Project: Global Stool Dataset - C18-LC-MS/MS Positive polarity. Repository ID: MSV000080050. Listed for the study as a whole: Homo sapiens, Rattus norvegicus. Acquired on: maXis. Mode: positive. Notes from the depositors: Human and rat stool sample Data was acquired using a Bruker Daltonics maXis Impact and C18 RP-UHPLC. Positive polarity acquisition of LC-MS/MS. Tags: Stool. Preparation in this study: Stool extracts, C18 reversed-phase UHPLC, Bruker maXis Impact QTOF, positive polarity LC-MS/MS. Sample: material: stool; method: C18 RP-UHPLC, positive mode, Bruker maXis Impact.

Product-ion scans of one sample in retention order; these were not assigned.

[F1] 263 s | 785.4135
111.0460 7
133.0883 10
134.0859 9
155.0714 8
177.1149 10
199.0991 8
229.1505 7
299.1555 8
310.1778 8
327.2020 8
384.1495 7
765.4526 9
782.4499 7
785.4126 999

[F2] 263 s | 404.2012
144.1039 129
160.0766 129
161.0557 130
180.1024 157
202.0763 137
287.1962 123
303.1357 172
347.1657 272
375.1990 223
391.1919 170
401.1861 148
401.6871 143
402.1992 153
404.2019 999

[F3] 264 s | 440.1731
109.0999 55
120.0812 115
213.0895 84
219.0624 272
220.0669 54
233.0785 66
245.0799 79
255.1326 58
301.1416 999
302.1484 129
317.1301 52
319.1545 103
320.1631 60
440.1721 91

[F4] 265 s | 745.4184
133.0849 23
136.0770 20
173.1265 20
187.1369 15
203.0679 17
217.0793 17
301.1162 17
311.1717 18
368.1509 15
607.2727 15
742.3917 31
743.2739 16
743.3864 22
745.4178 999

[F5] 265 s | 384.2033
99.0459 406
120.0808 500
130.0519 457
160.0473 363
160.0761 546
207.1203 401
227.0671 457
233.0678 397
291.1332 431
309.0832 440
331.2162 406
381.1976 551
382.2055 495
384.2000 999

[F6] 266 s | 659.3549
120.0820 163
129.1004 193
147.0770 164
157.0606 528
175.0693 261
226.1545 586
228.0970 531
229.1538 999
230.1585 188
246.1058 307
268.1288 172
333.1381 191
376.2245 160
592.3382 200

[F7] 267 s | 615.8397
120.0790 184
131.0815 267
159.0745 341
171.1105 136
185.0894 136
201.0887 152
226.1532 608
229.1529 999
246.1094 179
268.1283 175
472.2829 161
493.2899 136
513.3010 170
559.3273 136

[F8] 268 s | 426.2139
124.0748 123
138.0925 71
177.1113 59
180.1007 999
181.1044 165
303.1689 157
304.1758 53
305.1580 75
347.1670 59
375.1977 59
393.2033 77
401.6999 57
423.7066 67
426.2124 728

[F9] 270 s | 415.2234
99.0416 455
166.0866 356
180.1045 520
193.0985 384
249.1611 412
272.1387 520
289.1281 999
290.1332 655
293.1483 554
294.1574 900
347.1678 506
349.1835 424
375.1997 549
393.2063 747

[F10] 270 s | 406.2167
99.0420 214
109.1031 165
110.0672 174
120.0822 277
155.0637 165
180.1016 243
202.1040 174
206.1189 304
227.0800 219
240.1265 165
303.1019 171
403.7014 184
404.2096 173
406.2158 999

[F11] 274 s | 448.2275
99.0452 63
177.1105 59
187.1077 64
242.1499 60
305.1544 58
349.1877 74
375.1935 71
376.2042 73
391.1923 64
437.2365 102
445.2158 79
445.7161 94
446.2183 64
448.2275 999

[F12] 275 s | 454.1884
195.0637 142
213.0913 74
219.0628 94
233.0804 580
234.0827 68
235.0937 64
247.0957 150
255.1018 75
259.0957 133
273.1120 101
315.1582 999
316.1606 260
333.1685 71
454.1882 73

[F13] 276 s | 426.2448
117.0675 404
120.0765 383
124.0732 368
133.0859 674
147.1153 386
155.0706 702
177.1108 653
180.1000 999
205.0932 426
207.0522 362
227.1030 622
233.0685 408
246.0731 371
403.2071 564

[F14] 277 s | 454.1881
177.0481 81
180.1008 83
195.0615 137
233.0795 318
234.0805 92
247.0938 165
248.1032 74
259.0945 114
260.0970 67
273.1194 82
315.1586 999
316.1628 241
333.1691 148
454.1910 144

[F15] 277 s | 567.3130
111.0419 200
133.0848 400
155.0664 172
177.1099 275
199.0950 180
217.1041 201
261.1288 170
305.1548 234
375.2000 173
393.2061 268
542.7758 368
564.2899 906
564.7930 999
565.2929 561

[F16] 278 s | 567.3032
111.0426 71
120.0815 116
133.0852 65
162.0732 63
217.1032 76
243.1191 63
305.1555 69
349.1785 90
393.2109 160
437.2350 102
564.2906 270
564.7880 188
565.2904 200
567.2968 999

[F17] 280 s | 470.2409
136.0745 142
152.0525 110
163.0867 103
164.0711 226
180.0467 422
181.0965 211
198.0581 288
207.0759 182
223.0533 76
288.0541 74
330.0612 71
331.0513 188
348.0755 999
470.2394 198

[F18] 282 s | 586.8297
113.0591 428
133.0851 999
177.1130 384
199.0926 357
261.1299 395
277.0953 404
287.1516 481
305.1553 960
306.1563 380
349.1801 851
393.2064 867
437.2337 771
481.2639 647
564.2878 442

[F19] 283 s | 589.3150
111.0430 62
133.0842 115
215.1380 84
233.0696 99
261.1269 140
305.1554 88
349.1787 71
393.2088 69
437.2321 89
481.2614 61
586.2996 276
586.8032 247
587.3055 169
589.3120 999

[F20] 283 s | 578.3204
101.0708 286
133.0847 713
177.1092 343
187.1082 301
187.1424 999
201.1203 333
215.1381 327
217.1052 339
261.1307 390
305.1531 530
339.1649 272
349.1820 367
393.2057 521
437.2345 384

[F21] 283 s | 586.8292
111.0435 370
133.0844 999
136.0770 370
173.0769 474
229.1572 390
261.1286 882
283.1733 435
305.1533 780
349.1811 564
393.2098 929
437.2368 929
438.2403 343
481.2619 672
565.2857 363

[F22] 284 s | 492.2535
99.0424 82
207.0541 67
253.1364 52
261.1297 65
331.1749 79
419.2227 94
435.2212 82
437.2362 68
479.2470 59
481.2572 54
489.2437 85
489.7464 108
490.7497 58
492.2531 999

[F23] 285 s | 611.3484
111.0429 177
133.0854 562
155.0663 126
177.1118 148
217.1017 204
305.1563 281
344.1679 163
349.1830 193
393.2072 179
481.2598 189
586.3047 129
608.3156 680
608.8151 999
609.3159 527

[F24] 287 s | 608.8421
133.0855 438
155.0699 228
261.1285 372
287.1487 182
305.1541 255
343.1645 999
344.1711 257
349.1822 354
375.1981 187
393.2089 644
437.2342 500
481.2600 207
482.2578 174
607.3118 358

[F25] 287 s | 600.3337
111.0414 537
133.0864 999
137.0621 343
155.0683 493
217.1023 723
243.1213 338
261.1306 410
265.1323 359
305.1560 550
349.1810 671
393.2076 625
437.2362 880
438.2361 274
481.2623 918

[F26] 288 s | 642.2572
133.0847 223
261.1476 185
305.1530 227
327.1947 999
328.1980 430
343.1889 404
344.1942 145
345.2028 202
359.1671 314
360.1699 189
393.2041 157
437.2338 153
448.2114 181
481.2611 143

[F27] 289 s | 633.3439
133.0844 120
217.1042 44
261.1334 44
305.1565 60
349.1826 55
393.2085 67
437.2310 48
481.2610 56
608.3192 38
630.3289 220
630.8307 193
631.3346 165
631.8353 40
633.3381 999

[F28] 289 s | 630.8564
133.0850 999
177.1108 357
195.1226 264
217.1039 263
243.1208 395
261.1320 287
305.1572 359
327.1946 254
393.2077 536
437.2353 465
481.2617 497
525.2857 326
608.3178 315
608.8266 228

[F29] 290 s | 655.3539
133.0856 356
229.1528 103
261.1265 133
283.1753 77
305.1572 77
375.2047 74
393.2090 81
437.2331 180
481.2601 78
630.3166 80
652.3400 201
652.8478 183
653.3427 140
655.3507 999

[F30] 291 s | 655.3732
133.0852 999
137.0567 214
155.0689 226
177.1109 340
229.1537 372
261.1297 249
305.1560 269
331.1721 247
349.1832 363
437.2352 273
652.3406 604
652.8448 473
653.3512 447
653.8458 222

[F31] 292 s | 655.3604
111.0430 182
133.0843 521
177.1120 224
217.1017 185
229.1529 310
261.1312 213
305.1560 282
393.2067 344
437.2350 222
481.2607 309
652.3409 999
652.8426 805
653.3430 705
653.8440 281

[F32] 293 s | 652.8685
133.0854 999
155.0694 209
173.0772 208
177.1098 452
199.0947 244
217.1028 211
229.1526 410
261.1279 221
305.1568 446
349.1805 329
393.2082 401
437.2335 567
481.2610 344
525.2826 189

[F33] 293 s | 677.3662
133.0839 267
136.0746 79
155.0703 67
177.1120 112
337.1156 78
349.1823 124
393.2056 97
437.2353 148
481.2594 70
525.2930 80
674.3565 244
674.8566 237
675.3547 98
677.3643 999

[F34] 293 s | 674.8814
111.0422 231
125.0616 239
133.0862 999
134.0854 235
155.0678 325
177.1106 631
217.1049 229
305.1527 338
331.1745 259
349.1833 431
393.2131 447
437.2334 508
481.2593 437
525.2867 321

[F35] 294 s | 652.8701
133.0850 925
173.0768 327
177.1099 924
221.1391 360
229.1539 377
261.1295 652
287.1487 339
305.1562 697
349.1800 555
393.2058 817
437.2346 999
481.2594 594
525.2868 491
569.3183 311

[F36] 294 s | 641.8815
111.0440 284
133.0852 999
137.0585 228
155.0688 317
177.1119 836
217.1065 352
261.1303 386
305.1563 599
343.1839 490
349.1825 320
393.2090 792
437.2326 518
481.2573 319
525.2869 480

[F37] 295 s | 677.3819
133.0850 999
155.0693 305
177.1105 493
243.1238 168
287.1467 287
305.1559 177
331.1749 166
349.1803 285
375.2007 212
437.2346 207
481.2602 222
674.3569 594
674.8553 612
675.3580 278

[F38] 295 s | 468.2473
124.0749 58
211.1216 53
233.0654 62
261.1553 54
284.1396 63
285.1601 188
286.1584 56
327.1935 60
329.2060 78
343.1647 196
344.1721 999
345.1726 156
347.2243 60
468.2481 169

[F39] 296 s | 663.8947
111.0440 210
133.0844 999
155.0686 322
177.1110 601
239.1485 256
243.1214 198
261.1298 352
287.1475 243
305.1538 451
349.1835 414
375.1949 246
437.2338 441
481.2628 558
525.2868 232

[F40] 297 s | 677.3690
133.0854 119
177.1117 61
217.1026 32
261.1281 54
305.1547 42
349.1800 50
393.2104 63
437.2337 57
481.2616 83
525.2874 59
674.3553 197
674.8604 140
675.3589 130
677.3663 999

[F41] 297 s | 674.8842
111.0430 196
133.0854 999
137.0577 206
177.1113 514
261.1306 279
287.1472 208
305.1567 419
349.1830 484
393.2069 528
437.2360 595
481.2625 511
482.2659 182
525.2888 290
569.3124 237

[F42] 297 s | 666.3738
133.0856 999
177.1107 632
217.1051 200
239.1475 205
261.1314 212
305.1552 462
331.1772 191
349.1802 516
393.2086 566
437.2355 759
438.2404 194
481.2626 635
525.2893 381
569.3138 239

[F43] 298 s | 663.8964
133.0851 999
155.0682 185
175.0956 234
177.1115 664
239.1482 186
243.1221 331
283.1733 205
305.1542 282
349.1818 350
393.2084 508
437.2380 491
481.2615 511
525.2908 512
569.3154 259

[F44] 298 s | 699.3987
133.0854 945
155.0693 353
177.1111 646
243.1224 185
287.1484 190
305.1574 183
331.1739 190
349.1820 252
393.2080 205
437.2343 196
481.2600 256
696.3694 999
696.8696 668
697.3757 409

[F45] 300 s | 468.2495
133.0826 32
211.1225 42
212.1257 33
269.1494 45
271.1443 63
277.0955 32
283.1476 41
285.1599 208
286.1635 32
343.1657 188
344.1725 999
345.1759 244
346.1781 39
468.2498 102

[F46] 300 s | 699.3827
133.0860 131
177.1112 65
217.1055 28
261.1291 59
305.1576 59
349.1828 54
393.2118 65
437.2357 66
481.2602 77
525.2855 61
696.3686 183
696.8723 125
697.3685 101
699.3785 999

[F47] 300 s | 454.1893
109.1004 143
177.0531 280
195.0648 927
217.0853 162
219.0644 265
233.0813 254
247.0948 151
259.0963 221
303.1587 126
315.1594 684
316.1616 182
333.1690 999
334.1721 215
454.1879 303

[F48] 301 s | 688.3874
113.0596 184
133.0849 999
137.0599 191
177.1120 510
217.1038 214
261.1297 299
287.1542 175
305.1570 388
349.1836 457
393.2068 382
437.2340 610
481.2601 477
525.2901 474
569.3143 231

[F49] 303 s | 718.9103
133.0851 999
155.0689 198
177.1113 477
217.1050 172
261.1302 261
287.1473 215
305.1570 286
331.1699 153
349.1822 308
393.2091 390
437.2351 454
481.2614 511
525.2882 377
569.3132 199

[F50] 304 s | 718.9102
111.0444 157
133.0855 999
155.0696 234
177.1114 608
199.0960 187
243.1213 254
261.1293 246
305.1544 266
349.1812 379
393.2075 373
437.2361 427
481.2607 496
525.2866 415
569.3154 323

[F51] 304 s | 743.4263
133.0855 929
177.1102 656
217.1048 264
261.1326 294
305.1577 301
349.1857 337
393.2104 217
437.2323 277
481.2603 463
525.2875 262
569.3137 214
740.3937 999
740.8973 836
741.3982 524

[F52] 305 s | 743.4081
133.0847 171
177.1107 80
305.1554 44
349.1828 50
393.2067 51
437.2337 68
481.2589 57
482.2625 39
525.2879 52
569.3154 37
740.3964 157
740.8961 110
741.3960 74
743.4031 999

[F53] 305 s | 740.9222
133.0847 999
137.0585 140
155.0674 116
177.1116 458
261.1310 156
287.1441 158
305.1571 183
331.1770 115
349.1790 281
393.2092 198
437.2345 337
481.2594 326
525.2849 257
569.3115 186

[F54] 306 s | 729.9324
113.0573 214
131.0679 186
133.0858 999
155.0693 208
177.1112 559
217.1028 181
261.1314 280
283.1742 235
305.1561 238
349.1800 177
393.2074 362
437.2343 319
481.2585 379
525.2839 300

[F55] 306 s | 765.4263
111.0418 82
133.0846 470
137.0586 96
177.1109 183
221.1361 76
287.1443 74
331.1752 88
481.2593 95
525.2930 83
569.3160 87
762.4079 115
762.9156 137
763.4144 80
765.4173 999

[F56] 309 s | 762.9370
111.0435 128
133.0854 999
177.1110 616
217.1050 151
221.1366 198
261.1306 158
305.1561 187
349.1835 257
393.2043 313
437.2351 356
481.2604 408
525.2879 337
569.3141 280
613.3376 178

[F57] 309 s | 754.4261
133.0855 999
177.1113 586
217.1035 276
239.1472 185
261.1300 289
305.1551 289
349.1830 352
371.2244 228
393.2098 499
437.2332 471
481.2635 526
482.2691 239
525.2860 460
569.3111 263

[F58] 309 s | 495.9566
111.0421 283
113.0569 464
133.0851 999
137.0569 319
151.0753 155
155.0704 439
177.1109 565
184.0716 361
187.1056 201
199.0980 190
213.0900 159
239.1451 201
259.0826 191
349.1878 263

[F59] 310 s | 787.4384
133.0849 217
177.1131 88
305.1565 67
349.1830 73
393.2066 81
419.2276 39
437.2345 104
481.2627 88
525.2846 92
569.3136 41
784.4236 142
784.9219 138
785.4199 109
787.4305 999

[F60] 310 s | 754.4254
119.0516 155
132.0729 185
133.0850 999
134.0897 159
177.1137 337
261.1284 190
305.1556 231
349.1820 240
393.2105 315
437.2335 527
481.2564 361
525.2847 414
569.3127 244
570.3166 157

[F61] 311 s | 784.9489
133.0849 999
175.0943 183
177.1120 359
243.1217 212
261.1307 179
305.1551 344
349.1807 302
393.2087 317
437.2370 250
481.2612 315
482.2662 168
525.2868 455
569.3088 308
613.3476 185

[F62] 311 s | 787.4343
133.0849 164
134.0854 46
177.1110 99
305.1588 50
349.1844 57
393.2080 88
437.2352 84
481.2603 92
525.2874 95
569.3141 71
784.4231 116
784.9265 116
785.4221 47
787.4319 999

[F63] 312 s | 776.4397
133.0844 999
177.1102 734
221.1311 243
243.1224 258
261.1364 236
327.1967 280
349.1790 323
350.1867 243
393.2073 471
437.2383 395
481.2610 548
525.2833 549
569.3071 295
613.3384 297

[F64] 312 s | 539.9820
102.0692 250
133.0856 999
137.0576 348
177.1133 250
233.1116 205
239.0993 211
239.1481 209
261.1457 466
327.1965 664
345.2048 274
393.2151 272
437.2368 279
481.2558 274
525.2924 238

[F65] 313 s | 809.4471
133.0851 218
177.1119 127
300.1559 62
305.1557 84
349.1799 65
393.2104 66
481.2601 67
525.2838 94
569.3149 79
613.3377 69
806.4377 111
806.9371 137
807.4429 85
809.4442 999

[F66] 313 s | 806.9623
133.0850 999
134.0885 219
177.1105 629
217.1030 218
221.1382 288
261.1295 263
300.1569 276
349.1819 523
393.2076 275
437.2350 616
481.2622 328
525.2874 439
569.3148 308
613.3389 252

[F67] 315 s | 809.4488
133.0860 233
177.1105 210
203.1004 50
300.1561 91
349.1822 85
393.2082 123
437.2347 65
481.2610 101
525.2855 146
569.3136 65
806.4327 98
806.9385 75
807.4415 77
809.4465 999

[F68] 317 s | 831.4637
133.0858 263
177.1122 123
243.1182 53
305.1584 60
349.1840 59
393.2053 55
437.2379 72
481.2641 86
525.2873 97
569.3155 104
613.3470 66
828.4487 124
828.9543 138
831.4589 999

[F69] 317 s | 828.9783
131.0701 214
133.0856 999
177.1127 840
199.0956 259
221.1371 204
305.1581 234
349.1840 386
393.2121 382
415.2549 200
437.2354 292
481.2596 642
525.2894 496
569.3134 340
613.3507 304

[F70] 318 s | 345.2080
147.0462 175
161.0586 169
175.0753 163
188.0822 178
191.1065 150
199.0746 205
211.0759 285
229.0847 223
233.1164 188
239.1474 159
247.1362 194
253.1228 247
261.1502 999
262.1531 185

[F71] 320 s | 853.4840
133.0868 510
134.0891 98
155.0703 70
177.1144 254
305.1577 75
349.1880 141
393.2095 117
437.2384 69
481.2639 142
525.2863 91
569.3190 210
850.4599 131
850.9871 84
853.4795 999

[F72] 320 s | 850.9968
131.0707 162
133.0871 999
134.0924 181
166.0907 169
175.0955 163
177.1131 475
221.1392 192
283.1760 178
393.2216 197
419.2368 213
481.2639 261
525.2958 340
569.3205 314
657.3712 293

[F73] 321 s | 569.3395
111.0450 116
113.0605 135
133.0866 999
135.0743 146
137.0603 211
155.0724 212
177.1138 424
193.1255 89
195.1219 96
260.1164 100
313.1432 107
437.2374 160
481.2716 158
525.2913 132

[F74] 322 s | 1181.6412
343.1682 115
344.1689 27
466.2371 20
467.2435 33
468.2475 16
589.3099 11
591.3225 999
592.3255 353
593.3260 86
594.3319 15

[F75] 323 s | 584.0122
113.0590 158
133.0865 756
134.0924 207
137.0617 164
175.0978 142
177.1141 502
221.1383 145
343.1681 999
393.2156 136
399.1254 170
466.2406 142
481.2651 136
525.2951 155
569.3146 186

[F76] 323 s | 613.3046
133.0866 141
177.1145 91
202.0834 137
313.1575 87
321.1577 109
325.1540 204
343.1679 231
365.1492 999
366.1514 176
490.2360 252
506.1959 95
569.3140 95
591.3226 121
613.3029 564

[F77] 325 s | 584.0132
102.0667 192
124.0765 194
133.0856 988
155.0715 174
177.1131 749
180.0999 157
205.0974 191
255.1408 159
341.1760 178
343.1664 999
375.1964 165
465.2195 202
466.1888 159
466.2350 184

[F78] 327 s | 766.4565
133.0854 999
137.0610 251
175.0952 327
177.1120 605
180.1026 536
244.1629 244
283.1745 292
303.1678 243
305.1578 277
339.1139 309
399.1765 253
430.3281 507
481.2665 295
525.2872 378

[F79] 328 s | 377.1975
161.0586 375
175.0748 310
221.0804 999
235.1014 260
239.1069 289
245.0799 253
255.1375 250
259.0934 264
267.1024 227
281.1544 235
322.1813 274
323.1688 336
325.1708 262
340.1915 291

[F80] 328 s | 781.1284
120.0824 210
131.0698 250
133.0857 999
166.0838 245
177.1107 664
178.1133 320
221.1380 277
229.1529 243
283.1739 227
299.1364 220
327.1981 275
430.3280 275
437.2429 213
459.2811 214

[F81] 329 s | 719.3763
129.1030 833
150.0567 587
159.0778 613
190.0556 440
217.1311 445
245.1272 694
251.1035 999
260.1393 453
270.1886 554
290.1173 536
356.2126 896
373.2299 564
431.3338 432
710.3197 528

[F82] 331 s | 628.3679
133.0858 587
141.0180 269
159.0925 257
177.1118 283
201.1642 417
219.1752 349
229.1544 999
255.1433 257
272.1765 941
273.1780 238
300.1703 422
329.2123 742
525.2799 235
569.3152 261

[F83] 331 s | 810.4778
131.0676 240
133.0842 999
135.0891 136
175.0969 162
177.1105 699
178.1199 168
221.1388 135
283.1736 226
327.1971 204
349.1888 213
393.2101 148
430.3308 323
503.3040 152
690.6981 139

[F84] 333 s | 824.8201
131.0670 231
133.0856 999
175.0934 282
177.1113 556
216.1112 149
221.1396 215
265.1625 177
283.1703 190
309.1838 146
327.2028 185
455.3542 220
456.3473 172
459.2814 146
481.2599 152

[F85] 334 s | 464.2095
253.1206 182
259.1310 999
260.1351 230
261.1471 192
271.1342 166
283.1310 415
299.1382 176
325.1788 543
326.1510 313
326.1819 134
327.1922 241
341.1736 143
343.1899 285
345.2053 334

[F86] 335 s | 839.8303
133.0858 999
175.0931 181
177.1119 717
178.1147 184
179.1129 167
283.1764 367
343.1922 329
357.1910 183
362.2255 152
459.2773 159
469.3370 281
470.3351 297
481.2679 228
613.3339 167

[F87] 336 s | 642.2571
133.0872 59
146.0300 46
285.1452 47
298.0579 56
309.1816 65
313.1693 45
327.1954 999
328.1978 260
329.2029 65
345.2037 54
359.1669 340
377.1755 51
448.2119 79
466.2296 52

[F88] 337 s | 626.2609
141.0169 140
287.1638 153
305.1199 96
318.1275 135
319.1371 127
329.2107 852
330.2146 237
358.1840 147
361.1823 999
362.1855 276
376.1935 88
450.2290 218
623.0304 189
624.0346 93

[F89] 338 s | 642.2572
133.0871 85
159.0907 84
229.0862 76
285.1506 86
312.1701 103
327.1951 999
328.1975 283
341.1785 82
342.1628 107
359.1696 435
361.1679 81
378.1786 80
395.1562 84
539.7557 79

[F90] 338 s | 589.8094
150.0609 132
199.1820 235
211.1388 118
217.1322 128
343.1646 999
344.1661 246
346.1915 144
348.2061 314
356.2185 163
421.2390 150
464.2176 408
465.2226 301
466.2301 273
467.2321 182

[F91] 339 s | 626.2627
141.0178 113
286.1558 172
287.1617 229
318.1268 106
319.1345 170
329.2100 921
330.2141 257
358.1826 94
361.1816 999
362.1836 311
363.1842 100
450.2310 147
623.0301 342
624.0370 133
